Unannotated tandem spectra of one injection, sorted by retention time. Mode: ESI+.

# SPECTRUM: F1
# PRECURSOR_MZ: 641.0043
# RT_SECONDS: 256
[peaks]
161.0030;37%
308.9772;49%
310.9815;47%
406.2431;47%
433.8744;36%
456.0399;41%
471.1082;38%
494.8844;46%
520.9361;38%
542.9077;45%
578.9832;38%
582.0301;65%
602.0270;100%
602.1146;50%
//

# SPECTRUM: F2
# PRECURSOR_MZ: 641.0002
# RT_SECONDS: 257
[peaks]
99.9811;11%
100.9517;11%
266.9388;14%
346.9016;10%
350.8497;13%
350.9233;13%
363.2093;13%
395.8741;13%
413.8767;11%
430.9620;8%
517.9803;10%
582.0236;10%
597.9374;9%
602.0349;100%
//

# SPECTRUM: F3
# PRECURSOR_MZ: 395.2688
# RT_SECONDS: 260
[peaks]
118.0888;100%
118.1127;13%
178.9110;6%
225.1353;14%
270.9796;12%
272.8810;13%
276.1702;4%
278.1887;10%
295.1948;8%
298.9942;11%
//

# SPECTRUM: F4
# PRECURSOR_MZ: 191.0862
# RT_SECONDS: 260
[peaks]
116.9647;9%
165.0695;30%
166.0785;11%
186.0327;9%
189.0696;14%
191.0853;100%
//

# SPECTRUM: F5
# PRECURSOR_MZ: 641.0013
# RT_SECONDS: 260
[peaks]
278.1813;55%
280.2097;37%
299.1551;29%
342.8750;44%
452.8106;37%
523.1432;36%
531.3860;30%
538.0070;29%
560.2575;31%
562.0119;35%
578.9346;45%
602.0056;100%
602.0431;71%
640.9964;29%
//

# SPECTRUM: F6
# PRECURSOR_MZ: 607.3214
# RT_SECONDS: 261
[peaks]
178.0777;11%
188.9015;11%
233.1080;8%
233.1343;15%
235.1486;11%
235.1717;13%
237.9289;9%
275.1631;8%
277.9041;9%
278.1889;100%
279.1885;15%
300.2028;8%
305.0544;8%
484.9074;8%
//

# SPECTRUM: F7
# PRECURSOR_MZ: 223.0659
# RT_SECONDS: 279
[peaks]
101.9509;9%
163.0265;10%
165.0298;9%
178.9620;11%
190.9948;35%
191.9914;10%
192.9954;14%
196.9777;12%
200.0001;9%
207.0320;100%
208.0358;21%
209.0137;81%
210.0064;16%
211.0189;14%
//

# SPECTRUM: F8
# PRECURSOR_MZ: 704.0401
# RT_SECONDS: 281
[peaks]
127.0728;13%
160.9205;13%
269.1468;10%
326.0069;13%
391.0177;8%
453.9807;8%
504.0161;9%
506.6904;10%
545.9347;9%
564.0258;9%
584.1687;9%
644.0174;100%
645.0094;22%
651.1279;10%
//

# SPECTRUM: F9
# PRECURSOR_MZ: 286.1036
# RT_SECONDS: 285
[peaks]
95.0809;14%
144.0330;13%
184.1092;46%
212.1072;11%
240.0747;13%
240.8515;18%
268.0966;100%
269.1061;39%
270.1060;8%
273.8701;4%
286.1000;22%
//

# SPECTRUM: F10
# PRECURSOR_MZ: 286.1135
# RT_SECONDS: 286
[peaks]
166.9101;7%
168.0937;7%
186.8292;5%
212.1060;8%
228.0064;6%
232.0805;6%
253.0337;12%
268.0975;100%
269.0979;12%
270.0763;4%
284.2927;8%
//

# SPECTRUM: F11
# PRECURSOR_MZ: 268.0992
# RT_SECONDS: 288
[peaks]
184.0883;29%
184.1213;100%
185.1132;10%
196.0831;11%
196.1361;7%
212.0921;49%
212.1416;17%
212.2343;7%
213.1160;11%
213.1346;10%
226.7709;12%
227.8553;13%
//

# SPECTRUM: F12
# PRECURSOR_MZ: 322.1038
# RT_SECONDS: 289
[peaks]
132.0823;1%
158.0593;1%
184.1160;1%
204.0451;1%
217.1203;1%
235.0849;1%
244.0920;1%
257.0854;1%
268.0876;6%
269.0624;1%
269.1031;3%
270.0970;1%
273.9370;1%
322.1081;100%
//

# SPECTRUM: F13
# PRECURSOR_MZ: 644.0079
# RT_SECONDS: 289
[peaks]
259.1136;2%
268.0960;100%
269.0972;22%
286.0690;3%
286.1037;6%
290.0312;2%
300.1161;34%
301.1274;6%
302.1202;2%
323.1047;2%
384.0527;2%
470.9872;2%
602.0027;3%
644.0161;5%
//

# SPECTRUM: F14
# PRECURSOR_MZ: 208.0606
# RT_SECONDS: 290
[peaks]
168.9546;52%
169.5278;75%
184.1042;61%
187.5515;84%
196.5616;100%
206.1839;41%
//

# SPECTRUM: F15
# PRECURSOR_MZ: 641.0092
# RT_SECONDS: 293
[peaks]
245.0865;28%
280.9585;58%
300.1150;32%
311.9301;35%
320.9774;32%
322.1226;44%
455.1606;31%
475.0363;39%
548.7629;29%
550.9793;27%
554.8484;36%
582.0441;29%
602.0343;100%
631.4638;35%
//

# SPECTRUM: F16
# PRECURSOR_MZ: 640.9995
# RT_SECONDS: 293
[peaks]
190.8513;32%
227.0394;27%
295.9701;40%
300.0176;29%
300.7956;36%
381.0245;43%
453.9895;39%
455.9453;31%
481.0149;31%
548.9531;29%
554.8669;31%
582.0224;28%
602.0406;100%
604.0381;34%
//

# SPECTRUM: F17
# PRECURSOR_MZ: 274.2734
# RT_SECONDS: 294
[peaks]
106.0880;17%
158.9082;3%
161.1299;6%
182.9570;6%
183.8992;7%
186.9932;9%
216.1340;8%
230.0012;7%
230.8593;5%
255.1107;4%
256.2571;10%
257.2621;5%
274.2702;100%
//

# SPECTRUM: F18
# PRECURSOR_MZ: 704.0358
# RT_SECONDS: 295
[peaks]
208.0270;11%
343.0707;16%
380.7615;12%
389.0173;12%
472.9583;12%
545.7056;11%
551.9869;14%
577.9976;12%
599.9595;16%
639.0900;12%
644.0040;100%
644.9881;10%
646.0062;15%
664.6000;12%
//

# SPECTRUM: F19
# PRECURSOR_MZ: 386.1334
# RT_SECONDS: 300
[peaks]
106.0691;19%
125.0793;15%
155.9978;24%
156.0237;12%
193.2242;12%
214.1004;12%
215.1079;16%
229.1054;100%
229.1374;41%
230.1205;48%
230.1566;18%
231.1187;35%
320.1306;15%
386.1360;31%
//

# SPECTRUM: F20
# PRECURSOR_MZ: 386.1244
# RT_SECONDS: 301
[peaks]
95.0513;16%
170.1157;11%
187.0981;11%
202.1006;14%
214.0824;15%
215.1222;14%
229.1131;100%
230.0989;50%
230.1306;53%
231.1234;55%
231.1316;57%
232.1501;13%
320.1459;12%
386.1243;36%
//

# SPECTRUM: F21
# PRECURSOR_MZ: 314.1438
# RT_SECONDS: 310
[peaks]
118.0404;10%
158.9471;7%
184.1068;9%
186.9398;6%
211.1204;7%
212.1066;21%
212.1299;18%
229.9142;7%
238.8922;6%
240.0906;9%
268.1072;100%
269.0976;29%
269.1182;20%
286.1064;12%
//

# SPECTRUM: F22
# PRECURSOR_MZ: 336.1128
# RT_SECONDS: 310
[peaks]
169.9785;38%
186.9262;34%
189.0721;60%
234.1464;60%
245.1661;63%
270.9466;33%
295.1980;51%
308.0768;100%
313.2090;55%
334.0980;52%
//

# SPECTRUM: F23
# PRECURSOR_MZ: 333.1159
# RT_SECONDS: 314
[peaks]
268.1046;100%
269.0773;18%
269.1030;18%
280.0350;19%
298.0580;16%
298.0916;15%
305.0323;19%
305.0891;21%
314.1034;22%
316.0834;17%
319.0561;17%
319.1010;26%
328.0860;20%
328.1257;15%
//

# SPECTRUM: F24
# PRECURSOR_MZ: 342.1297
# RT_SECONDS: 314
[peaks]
169.9932;17%
268.0863;100%
268.1138;64%
305.1059;16%
314.0597;19%
314.1058;27%
316.0307;19%
319.0675;30%
319.1561;17%
329.1008;22%
333.0522;20%
333.0974;48%
333.1379;46%
339.0645;17%
//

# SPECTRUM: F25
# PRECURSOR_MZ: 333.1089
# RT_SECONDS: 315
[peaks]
268.1019;100%
269.0722;21%
269.1169;16%
280.0717;25%
298.0537;16%
305.0818;24%
308.0428;22%
308.0867;29%
314.0625;21%
314.1024;17%
316.0966;21%
319.0934;48%
328.0960;41%
328.1153;32%
//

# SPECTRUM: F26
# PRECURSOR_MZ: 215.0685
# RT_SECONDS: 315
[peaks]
98.9756;57%
140.0524;40%
140.9367;23%
145.8378;28%
184.1027;100%
188.0406;40%
212.0857;55%
212.1145;81%
213.1057;47%
//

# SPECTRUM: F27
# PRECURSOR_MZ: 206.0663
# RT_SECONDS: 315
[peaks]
97.9911;25%
107.0520;37%
121.0121;34%
163.1024;28%
166.9349;26%
184.1191;100%
185.1112;25%
//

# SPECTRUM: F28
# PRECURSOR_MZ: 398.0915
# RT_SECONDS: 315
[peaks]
115.9603;49%
268.0865;26%
268.1170;31%
276.0952;36%
280.0602;47%
280.1093;18%
298.0882;57%
316.0832;54%
317.0871;19%
328.0778;18%
334.0872;68%
334.1162;100%
336.1162;75%
370.0522;29%
//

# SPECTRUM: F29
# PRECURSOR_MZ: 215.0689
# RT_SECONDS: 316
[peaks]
133.9356;56%
146.0415;66%
156.0693;38%
170.9715;51%
173.0412;54%
175.1151;44%
179.0357;36%
189.0950;34%
212.0941;62%
212.1279;100%
//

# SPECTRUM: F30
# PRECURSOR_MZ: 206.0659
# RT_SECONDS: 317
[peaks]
149.0395;100%
150.9689;67%
156.9078;78%
184.1066;54%
//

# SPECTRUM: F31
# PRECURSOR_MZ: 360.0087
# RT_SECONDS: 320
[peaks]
230.1551;3%
242.9678;2%
267.9996;3%
268.0962;100%
269.0553;2%
269.1023;22%
270.1041;5%
286.0182;3%
286.1086;15%
286.1424;2%
295.1869;3%
314.0729;3%
315.1179;3%
357.2482;3%
//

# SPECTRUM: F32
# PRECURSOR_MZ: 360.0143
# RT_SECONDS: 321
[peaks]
242.8864;4%
258.9372;6%
268.0404;15%
268.1070;100%
269.0562;13%
269.1016;18%
269.1603;5%
270.1237;7%
286.1142;8%
287.1051;6%
310.0304;5%
315.1090;7%
321.0535;5%
328.1183;6%
//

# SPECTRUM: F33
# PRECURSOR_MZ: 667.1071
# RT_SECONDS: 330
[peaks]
286.9438;4%
319.9410;4%
457.9644;5%
475.9764;7%
540.0230;15%
558.0127;4%
621.8666;6%
622.0339;100%
622.1657;18%
622.2513;6%
622.2900;7%
623.0150;13%
623.0591;22%
623.1967;4%
//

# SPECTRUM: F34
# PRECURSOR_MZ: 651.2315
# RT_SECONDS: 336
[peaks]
97.9799;8%
100.9763;6%
260.2195;6%
336.0526;10%
336.1413;30%
336.7008;5%
337.0847;100%
338.0562;9%
338.1012;24%
339.1040;6%
383.0841;5%
531.0529;5%
533.9763;6%
585.1442;5%
//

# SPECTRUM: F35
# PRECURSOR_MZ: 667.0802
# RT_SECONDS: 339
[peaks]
204.9798;3%
227.9314;2%
291.9375;2%
308.9138;2%
393.9684;5%
455.9947;2%
476.0013;2%
540.0217;11%
541.0027;2%
558.0189;2%
622.0278;100%
622.1545;2%
623.0299;18%
624.0193;2%
//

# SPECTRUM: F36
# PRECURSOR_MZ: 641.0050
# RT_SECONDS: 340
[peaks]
149.0573;24%
334.9547;20%
336.1115;32%
366.0523;21%
373.9586;20%
450.9127;27%
488.7460;26%
549.6868;31%
582.0353;22%
602.0331;100%
603.0333;26%
603.6051;28%
604.1036;22%
621.1110;23%
//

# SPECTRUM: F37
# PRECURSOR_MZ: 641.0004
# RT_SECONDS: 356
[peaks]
136.9231;100%
207.0063;63%
227.0551;79%
417.0104;61%
435.1713;55%
462.7085;48%
485.7001;65%
536.9935;69%
559.4563;57%
562.0137;57%
580.0440;60%
601.5480;83%
601.9506;92%
602.0363;66%
//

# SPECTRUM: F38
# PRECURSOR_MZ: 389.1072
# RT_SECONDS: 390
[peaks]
207.0328;80%
208.0293;24%
209.0286;16%
223.0570;52%
225.0435;100%
226.0393;36%
261.0704;14%
281.0409;26%
292.0414;14%
299.0749;41%
350.3656;16%
370.0605;27%
371.1018;16%
387.0793;19%
//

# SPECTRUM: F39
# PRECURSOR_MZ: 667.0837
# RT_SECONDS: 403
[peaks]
165.0010;7%
239.0877;6%
393.9750;6%
416.9210;6%
477.9709;9%
493.9400;6%
494.9141;10%
540.0265;10%
602.0569;7%
622.0253;100%
622.2367;7%
623.0385;8%
624.0640;7%
625.0195;8%
//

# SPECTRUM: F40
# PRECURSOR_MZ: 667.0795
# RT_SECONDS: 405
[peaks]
290.9574;14%
357.2617;10%
511.1561;8%
531.0289;7%
539.9826;11%
540.0204;9%
557.9622;13%
621.8866;30%
621.9849;100%
622.0514;98%
622.9922;18%
623.0298;15%
623.0587;14%
623.9720;7%
//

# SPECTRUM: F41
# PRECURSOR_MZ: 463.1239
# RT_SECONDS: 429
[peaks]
207.0166;22%
207.0422;25%
209.0284;37%
223.0790;30%
225.0069;22%
225.0434;93%
226.0391;20%
266.9882;31%
270.0021;21%
281.0524;73%
299.0599;100%
299.1115;29%
300.0382;47%
301.9712;21%
//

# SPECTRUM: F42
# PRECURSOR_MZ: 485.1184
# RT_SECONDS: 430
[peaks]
128.9332;53%
198.9147;67%
208.9886;48%
224.9929;54%
225.0637;70%
227.0361;49%
267.0041;100%
343.0247;58%
391.8340;69%
443.1404;61%
443.2953;53%
448.2833;68%
451.2527;56%
482.1618;50%
//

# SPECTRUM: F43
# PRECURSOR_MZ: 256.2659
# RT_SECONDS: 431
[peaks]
97.0699;21%
125.1059;18%
144.9152;8%
149.1334;22%
170.0936;13%
201.8565;10%
207.8852;11%
212.2417;16%
236.7719;14%
256.2661;100%
//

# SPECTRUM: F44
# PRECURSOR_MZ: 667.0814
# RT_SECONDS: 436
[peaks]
127.9875;14%
240.2665;13%
241.9355;10%
290.9292;12%
411.1234;10%
466.8559;12%
468.8782;10%
540.0414;15%
541.0052;14%
621.9255;21%
622.0383;100%
622.1106;56%
622.1586;12%
623.0426;14%
//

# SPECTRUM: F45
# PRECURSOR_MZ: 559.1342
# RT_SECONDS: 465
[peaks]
150.0489;7%
167.0522;7%
223.0563;11%
224.0739;7%
225.0639;23%
228.0341;8%
266.9974;6%
267.9948;11%
301.0566;7%
323.1674;6%
357.0547;11%
515.3376;8%
557.3955;9%
559.1365;100%
//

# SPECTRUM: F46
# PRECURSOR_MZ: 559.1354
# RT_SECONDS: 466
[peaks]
208.0318;35%
225.0461;62%
225.0774;100%
226.0508;34%
276.9318;49%
283.0620;67%
286.0152;31%
288.9948;43%
302.0711;35%
302.2097;41%
345.7473;37%
356.0880;35%
359.0626;48%
365.0132;41%
//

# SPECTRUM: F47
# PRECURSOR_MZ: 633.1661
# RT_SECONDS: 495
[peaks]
190.0679;7%
225.0486;11%
226.0596;7%
227.0385;10%
285.0359;7%
286.0262;12%
287.0017;8%
297.0647;9%
302.0560;7%
336.8895;6%
340.9398;7%
589.9803;7%
602.9205;8%
633.1609;100%
//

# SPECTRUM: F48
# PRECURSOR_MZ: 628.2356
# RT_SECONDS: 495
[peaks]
223.0640;53%
225.0427;64%
266.9633;15%
266.9937;35%
281.0518;36%
285.0037;76%
286.0079;34%
299.0649;24%
300.0884;16%
341.0207;20%
355.0667;100%
356.0204;14%
357.0630;34%
625.0386;14%
//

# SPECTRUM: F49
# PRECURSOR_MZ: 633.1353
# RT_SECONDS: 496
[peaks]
147.0636;5%
223.0580;18%
225.0546;5%
283.0303;12%
284.9850;5%
286.0100;6%
300.0582;6%
300.8073;5%
355.0439;5%
356.0629;10%
358.0632;8%
361.0035;5%
405.3359;5%
633.1428;100%
//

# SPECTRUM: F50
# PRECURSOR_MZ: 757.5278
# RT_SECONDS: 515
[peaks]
152.0825;92%
156.0885;83%
184.8891;73%
206.8913;100%
246.8185;74%
291.2137;75%
301.2184;76%
302.9197;89%
354.8768;72%
408.0229;67%
421.3255;87%
427.1603;80%
493.0396;80%
569.0210;76%
//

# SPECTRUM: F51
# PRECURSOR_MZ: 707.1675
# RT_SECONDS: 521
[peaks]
207.0362;6%
223.0610;7%
225.0457;5%
281.0492;5%
284.9992;5%
286.0080;6%
299.0547;7%
355.0641;6%
357.0602;7%
359.0674;4%
359.1994;4%
566.9091;4%
625.3480;4%
707.1647;100%
//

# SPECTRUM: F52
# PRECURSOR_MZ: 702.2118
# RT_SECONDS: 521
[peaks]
223.0692;31%
266.9799;14%
281.0490;27%
285.0035;23%
299.0674;50%
300.0644;14%
341.0173;18%
342.0188;20%
355.0727;100%
356.0667;42%
359.0289;40%
371.0979;14%
382.0451;14%
429.0889;15%
//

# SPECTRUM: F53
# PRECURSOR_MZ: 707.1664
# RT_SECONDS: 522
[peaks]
167.0552;3%
190.9040;3%
223.0603;4%
299.0551;3%
301.0565;6%
342.0186;3%
344.0294;3%
355.0680;4%
356.0741;3%
357.0666;13%
358.0716;4%
360.0212;4%
430.0843;3%
707.1614;100%
//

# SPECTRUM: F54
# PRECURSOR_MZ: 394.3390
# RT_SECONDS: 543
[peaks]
134.0985;13%
149.0248;6%
177.1517;7%
198.9974;7%
231.1499;8%
250.1593;8%
252.1382;5%
313.2102;9%
322.2193;14%
322.2621;34%
323.2565;40%
343.0727;6%
352.2904;7%
394.3391;100%
//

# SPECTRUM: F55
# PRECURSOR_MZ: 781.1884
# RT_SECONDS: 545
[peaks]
223.0299;53%
223.0599;63%
224.9932;52%
267.0163;73%
281.0340;49%
284.9861;46%
299.0932;44%
300.0765;74%
342.0342;62%
355.0782;75%
356.0011;69%
356.1225;59%
358.0857;45%
359.0414;100%
//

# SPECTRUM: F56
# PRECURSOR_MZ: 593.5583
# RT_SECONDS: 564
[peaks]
189.0908;19%
309.2848;19%
309.3354;34%
309.3745;20%
310.2498;35%
310.2921;56%
310.3161;100%
311.3390;32%
312.3018;15%
327.2868;28%
327.3681;30%
327.3983;24%
328.3576;21%
368.9884;18%
//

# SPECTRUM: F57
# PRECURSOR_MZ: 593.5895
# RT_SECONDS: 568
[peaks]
256.0987;7%
282.2912;8%
299.2990;8%
309.3286;24%
309.3668;11%
310.2310;14%
310.2536;12%
310.3105;100%
311.3159;27%
311.3609;8%
312.3481;7%
327.3336;11%
328.3541;8%
425.2142;7%
//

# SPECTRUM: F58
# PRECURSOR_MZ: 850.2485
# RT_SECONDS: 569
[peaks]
223.0596;25%
267.0018;22%
285.0049;23%
299.0620;39%
300.0640;20%
341.0149;17%
355.0715;100%
356.0648;48%
357.0714;18%
359.0293;42%
371.1074;36%
372.1085;19%
373.0991;16%
430.0953;18%
//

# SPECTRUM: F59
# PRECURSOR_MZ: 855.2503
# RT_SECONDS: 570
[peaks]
226.0599;33%
281.0602;50%
299.0399;59%
300.0690;33%
301.0594;33%
341.0266;41%
355.0681;51%
356.0142;35%
356.0702;100%
357.0663;77%
359.0060;46%
359.0399;34%
430.0935;35%
431.0612;33%
//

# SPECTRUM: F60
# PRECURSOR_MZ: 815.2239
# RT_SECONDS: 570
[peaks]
147.0615;42%
149.0419;40%
167.0541;55%
239.0968;100%
281.0510;77%
282.0344;37%
284.9950;36%
285.0302;44%
344.9811;36%
355.0379;44%
355.0677;73%
355.0916;59%
357.0659;39%
359.0156;54%
//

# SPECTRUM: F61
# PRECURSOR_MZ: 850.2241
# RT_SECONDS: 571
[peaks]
281.0623;31%
285.0238;22%
299.0738;29%
324.9995;23%
341.0077;48%
343.0211;35%
354.9966;23%
355.0764;100%
356.0416;29%
359.0361;55%
371.0998;55%
373.1024;33%
429.0748;33%
429.1050;44%
//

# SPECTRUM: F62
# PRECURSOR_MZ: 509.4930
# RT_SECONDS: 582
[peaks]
105.0673;14%
226.2261;15%
253.2734;19%
254.2488;100%
271.2855;22%
282.2779;87%
283.2821;37%
284.2948;17%
309.1174;17%
310.2802;15%
333.2173;15%
354.8067;18%
385.0374;18%
447.1615;17%
//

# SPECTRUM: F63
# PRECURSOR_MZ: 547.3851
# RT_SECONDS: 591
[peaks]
162.0919;10%
192.9835;6%
193.0116;25%
193.0344;23%
211.0897;8%
227.0919;8%
305.1315;100%
306.1302;27%
306.1693;10%
323.1126;10%
323.1344;9%
329.9751;9%
421.1716;8%
545.3904;8%
//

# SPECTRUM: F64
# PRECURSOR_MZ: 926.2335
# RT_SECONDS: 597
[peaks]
223.0685;29%
285.0054;26%
299.0683;57%
300.0710;26%
341.0193;44%
355.0771;100%
355.1240;24%
356.0674;28%
358.0712;23%
359.0356;54%
371.0966;67%
429.0829;31%
429.0969;36%
430.0996;25%
//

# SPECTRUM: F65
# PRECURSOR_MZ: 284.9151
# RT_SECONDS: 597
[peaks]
115.9692;40%
117.9673;36%
126.9710;37%
192.8757;50%
194.8660;22%
202.8642;88%
210.8923;35%
215.8918;43%
220.8614;28%
228.8852;35%
230.8664;100%
233.9088;40%
238.8749;25%
243.8866;25%
//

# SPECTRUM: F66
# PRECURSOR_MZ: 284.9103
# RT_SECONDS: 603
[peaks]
192.8760;40%
202.8656;63%
210.8853;37%
212.8838;36%
215.8908;59%
216.8905;37%
217.8925;26%
220.8704;31%
228.8961;28%
230.8745;62%
232.8704;24%
233.9025;100%
235.9053;33%
238.8815;40%
//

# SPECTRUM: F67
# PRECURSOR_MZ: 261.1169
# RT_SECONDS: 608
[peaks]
115.9690;57%
190.8824;43%
192.8797;100%
198.0180;46%
215.9176;78%
220.8678;39%
220.9055;59%
243.2041;47%
259.1199;56%
//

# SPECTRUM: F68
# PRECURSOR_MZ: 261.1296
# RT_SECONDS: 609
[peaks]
134.9261;9%
152.9842;13%
170.9946;12%
174.8518;10%
185.0715;13%
192.8762;9%
200.8455;6%
228.9016;14%
230.8662;10%
261.1335;100%
//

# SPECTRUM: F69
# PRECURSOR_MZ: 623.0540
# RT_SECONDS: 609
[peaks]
331.9366;29%
393.9252;31%
393.9886;35%
415.9573;32%
475.9743;42%
477.9598;48%
477.9947;26%
478.0299;29%
539.9423;70%
539.9974;82%
540.0356;100%
540.0945;48%
540.9474;28%
558.0416;59%
//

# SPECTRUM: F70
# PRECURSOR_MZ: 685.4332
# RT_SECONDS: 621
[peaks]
148.9837;2%
181.0000;2%
217.1135;2%
237.1762;2%
262.8907;2%
269.0209;1%
343.1551;2%
355.0329;2%
418.9622;2%
449.0274;2%
490.9525;2%
516.1321;1%
668.2424;2%
685.4258;100%
//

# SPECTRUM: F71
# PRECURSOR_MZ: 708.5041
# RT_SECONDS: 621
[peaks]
439.1954;18%
495.2603;100%
496.2391;42%
496.2804;24%
551.2931;44%
551.3242;67%
552.3154;29%
552.3461;27%
607.3999;72%
608.3867;25%
663.4406;63%
663.5148;20%
664.4161;16%
664.4453;14%
//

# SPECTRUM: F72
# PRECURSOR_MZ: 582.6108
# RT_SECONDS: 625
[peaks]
115.9666;11%
118.9742;10%
134.1060;12%
163.9106;12%
272.2692;16%
281.2973;53%
282.2851;100%
299.3126;28%
299.3363;20%
300.3044;24%
355.1505;16%
391.9905;14%
475.9926;11%
538.5432;12%
//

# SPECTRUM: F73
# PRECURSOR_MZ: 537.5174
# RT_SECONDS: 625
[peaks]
191.0229;7%
281.2881;29%
281.3402;7%
282.1992;9%
282.2306;29%
282.2737;100%
282.3100;44%
283.2688;33%
283.3321;8%
299.2667;22%
299.2859;20%
299.3138;35%
299.3555;18%
318.7941;12%
//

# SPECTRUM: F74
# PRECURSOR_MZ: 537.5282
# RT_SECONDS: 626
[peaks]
226.9047;5%
281.2507;6%
281.2784;8%
281.3080;14%
282.2303;27%
282.2778;100%
283.2858;32%
283.3192;13%
284.2913;8%
299.2726;11%
299.3163;13%
299.3480;7%
300.2974;6%
379.7919;5%
//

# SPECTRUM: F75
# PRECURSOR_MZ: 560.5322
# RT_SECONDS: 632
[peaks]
180.1008;65%
181.0632;74%
219.1144;75%
272.9951;58%
286.9855;100%
330.8292;65%
348.9495;68%
356.1640;68%
366.2759;64%
397.2221;61%
400.2267;91%
459.9880;59%
501.3281;55%
523.0025;58%
//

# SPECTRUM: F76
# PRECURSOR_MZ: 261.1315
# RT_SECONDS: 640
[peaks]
139.1094;80%
160.0882;100%
228.8955;95%
230.8857;86%
251.9753;94%
//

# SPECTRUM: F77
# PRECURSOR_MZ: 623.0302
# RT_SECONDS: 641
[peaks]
187.9800;39%
372.9290;37%
373.9355;38%
374.8289;42%
455.9471;55%
475.9634;70%
477.9569;92%
539.9600;100%
540.0573;66%
540.9565;39%
558.0056;42%
558.0661;91%
559.0049;44%
594.3268;38%
//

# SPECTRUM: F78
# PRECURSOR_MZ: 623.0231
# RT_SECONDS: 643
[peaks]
102.9886;28%
269.9253;39%
290.9302;20%
307.1665;21%
311.9447;41%
343.2139;24%
355.1449;21%
469.3264;22%
471.1693;22%
477.9782;25%
478.0241;50%
540.0128;100%
558.0013;22%
559.0081;22%
//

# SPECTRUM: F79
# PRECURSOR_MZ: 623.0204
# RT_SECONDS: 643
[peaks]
176.0469;17%
289.9199;21%
311.9543;17%
371.9682;19%
393.9744;22%
477.9784;51%
539.9794;56%
540.0137;100%
540.0825;18%
540.1289;17%
541.3514;19%
558.0108;30%
558.0772;28%
621.4039;32%
//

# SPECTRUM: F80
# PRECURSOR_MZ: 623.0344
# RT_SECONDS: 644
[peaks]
248.9679;56%
250.8956;52%
289.9176;45%
299.1301;38%
327.2049;39%
363.0734;46%
393.8498;35%
393.9757;78%
475.9870;36%
477.9995;82%
540.0197;89%
542.0137;50%
557.9098;47%
558.0124;100%
//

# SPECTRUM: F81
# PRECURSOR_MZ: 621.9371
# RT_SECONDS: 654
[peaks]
130.0027;63%
171.0288;49%
176.0849;56%
205.0543;49%
230.9525;64%
250.9261;52%
269.9596;49%
331.9752;62%
413.9501;63%
475.9695;75%
477.9622;73%
539.9913;62%
540.0316;100%
619.2751;49%
//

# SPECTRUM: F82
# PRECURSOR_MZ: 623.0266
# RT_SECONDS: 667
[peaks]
147.0004;65%
158.9671;56%
171.9449;51%
216.9070;55%
281.0467;52%
290.0395;49%
332.9665;49%
394.0011;47%
475.9256;44%
477.9995;100%
539.9348;60%
539.9952;68%
557.9960;63%
602.0613;44%
//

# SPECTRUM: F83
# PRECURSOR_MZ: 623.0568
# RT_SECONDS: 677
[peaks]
171.0440;47%
171.1976;42%
227.9926;50%
238.9678;47%
251.0354;43%
352.9232;47%
373.9131;40%
415.1194;45%
455.9341;46%
539.9924;92%
540.0552;38%
557.9156;47%
620.4381;41%
623.0502;100%
//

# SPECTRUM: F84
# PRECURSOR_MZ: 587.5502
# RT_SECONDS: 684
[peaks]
133.9772;57%
148.9815;81%
210.0492;65%
215.0936;70%
237.1047;60%
244.9596;59%
285.1556;82%
298.0717;65%
310.1542;81%
317.0280;59%
318.9348;57%
383.9894;85%
450.9883;58%
567.9358;100%
//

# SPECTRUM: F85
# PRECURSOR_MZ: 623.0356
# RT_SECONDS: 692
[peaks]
157.0096;33%
175.0399;42%
311.9282;35%
312.9188;36%
373.9814;33%
380.9949;33%
391.9456;34%
393.9655;53%
456.0939;34%
475.9980;32%
477.9311;44%
539.9999;61%
558.0349;100%
619.3614;35%
//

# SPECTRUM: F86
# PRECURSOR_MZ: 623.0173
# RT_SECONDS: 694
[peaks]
156.9558;25%
158.9691;39%
289.9434;34%
304.0039;33%
319.0094;31%
349.0983;28%
396.9663;28%
477.9919;38%
482.9257;27%
497.0517;26%
539.9803;67%
540.0078;71%
540.0389;100%
558.0394;53%
//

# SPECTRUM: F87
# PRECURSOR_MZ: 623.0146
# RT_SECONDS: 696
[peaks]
115.0706;33%
119.9920;36%
124.0575;37%
196.9683;43%
226.9508;34%
260.9027;36%
269.9475;34%
289.9544;36%
475.9380;41%
476.0095;43%
478.0059;64%
540.0051;100%
564.2142;35%
621.2971;46%
//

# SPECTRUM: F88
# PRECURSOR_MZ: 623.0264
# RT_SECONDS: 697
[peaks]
158.9681;34%
254.1328;33%
311.9385;32%
386.9948;31%
393.9604;54%
455.9903;45%
475.9772;61%
476.0056;35%
477.9873;33%
540.0158;68%
558.0046;60%
621.0060;45%
621.4409;31%
623.0312;100%
//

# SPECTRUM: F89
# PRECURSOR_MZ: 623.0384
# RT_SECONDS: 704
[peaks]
175.0606;60%
184.9615;66%
186.1021;57%
216.9047;65%
392.9898;68%
393.9516;76%
477.9510;57%
477.9770;100%
539.9540;65%
539.9885;61%
540.0239;77%
620.4106;85%
621.3911;84%
621.4512;57%
//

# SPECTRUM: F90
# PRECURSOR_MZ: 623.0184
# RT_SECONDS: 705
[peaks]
194.0648;27%
206.9567;26%
271.0870;30%
286.9949;25%
372.9648;32%
416.9799;45%
475.9967;55%
477.9758;82%
540.0025;100%
540.0436;28%
558.0103;26%
558.0331;29%
573.3757;46%
621.1403;27%
//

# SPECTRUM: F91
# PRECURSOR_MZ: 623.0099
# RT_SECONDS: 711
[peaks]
107.9770;32%
125.9915;86%
185.9102;48%
195.0637;31%
260.9055;37%
281.0125;30%
282.2866;30%
336.0446;30%
336.9846;36%
539.9878;55%
540.9785;59%
620.4178;47%
621.3917;32%
623.0042;100%
//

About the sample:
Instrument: maXis
Method: C18 reversed phase, ESI positive, maXis Q-TOF
Material: sulfamethazine, sulfamethizole, sulfachloropyridazine, sulfadimethoxine, amitriptyline, coumarin-314
Run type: standard
Study: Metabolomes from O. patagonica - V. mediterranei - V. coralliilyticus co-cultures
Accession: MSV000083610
